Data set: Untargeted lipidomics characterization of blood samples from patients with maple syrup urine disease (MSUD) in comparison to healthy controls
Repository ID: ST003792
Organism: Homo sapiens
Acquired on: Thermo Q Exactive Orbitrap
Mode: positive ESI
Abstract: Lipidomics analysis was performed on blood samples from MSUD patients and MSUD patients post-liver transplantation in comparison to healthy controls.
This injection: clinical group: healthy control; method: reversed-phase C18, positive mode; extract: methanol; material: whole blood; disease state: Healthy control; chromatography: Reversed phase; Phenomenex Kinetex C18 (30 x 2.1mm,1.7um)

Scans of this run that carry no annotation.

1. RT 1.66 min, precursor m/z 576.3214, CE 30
M/Z	Rel. Int.
88.1128	100.0
225.1756	8.7
311.1952	8.0
100.9657	7.5
144.1350	7.0
57.9330	5.9
63.9800	5.6

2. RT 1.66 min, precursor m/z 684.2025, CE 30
M/Z	Rel. Int.
569.4025	100.0
597.2377	22.2
336.1881	22.1
269.9493	21.6

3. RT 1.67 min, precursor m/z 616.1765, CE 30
M/Z	Rel. Int.
616.1767	100.0
557.1634	65.7
86.0971	9.0
509.5792	7.6
378.2758	6.4
390.4444	5.8
61.9070	5.5
251.8575	5.2

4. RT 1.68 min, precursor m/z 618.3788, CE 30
M/Z	Rel. Int.
88.1129	100.0
91.5545	23.3
343.9503	5.2
327.6155	5.2
481.1943	5.0
54.7959	4.0
57.4497	3.5
51.5827	3.4
51.8824	3.1

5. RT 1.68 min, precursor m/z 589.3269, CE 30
M/Z	Rel. Int.
59.0614	100.0
549.9723	5.1
226.1849	4.2
175.8711	3.8
81.0264	3.5
93.0593	3.4

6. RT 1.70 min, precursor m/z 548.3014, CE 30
M/Z	Rel. Int.
119.0860	100.0
263.1297	12.0
133.0653	9.6
254.9359	6.0
184.0726	5.9
485.4561	5.8
217.0920	5.1
233.9312	5.0
95.1317	4.9

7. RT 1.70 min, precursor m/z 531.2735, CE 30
M/Z	Rel. Int.
119.0858	100.0
133.0645	10.5
172.1131	4.4
97.8996	3.8
67.9969	3.4

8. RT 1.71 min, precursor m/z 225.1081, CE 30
M/Z	Rel. Int.
142.0350	100.0
119.0192	63.2
161.0659	36.0
137.0296	35.3
160.0457	29.3
179.0767	25.2
101.0091	16.5
162.8203	9.7
162.0713	9.4
76.0928	9.1

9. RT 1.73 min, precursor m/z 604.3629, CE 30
M/Z	Rel. Int.
74.0973	100.0
409.9893	61.5
303.9662	56.4
68.0145	48.3

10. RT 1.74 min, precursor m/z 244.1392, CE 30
M/Z	Rel. Int.
119.0194	100.0
161.0660	97.3
179.0769	59.1
142.0351	57.5
137.0293	41.8
101.0089	28.0
160.0453	18.1
184.0818	13.0
124.0250	11.4
221.8705	8.5

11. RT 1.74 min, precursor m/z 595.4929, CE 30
M/Z	Rel. Int.
91.5522	100.0
66.5339	23.6
62.0443	22.0
93.6034	21.9
81.9546	21.5
115.0451	21.2
59.7758	19.9
57.7165	17.9

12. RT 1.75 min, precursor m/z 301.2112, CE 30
M/Z	Rel. Int.
62.0608	100.0
163.0837	72.2
223.8405	67.1
118.1154	63.2
218.0285	62.7
240.2352	58.7
64.0175	56.5
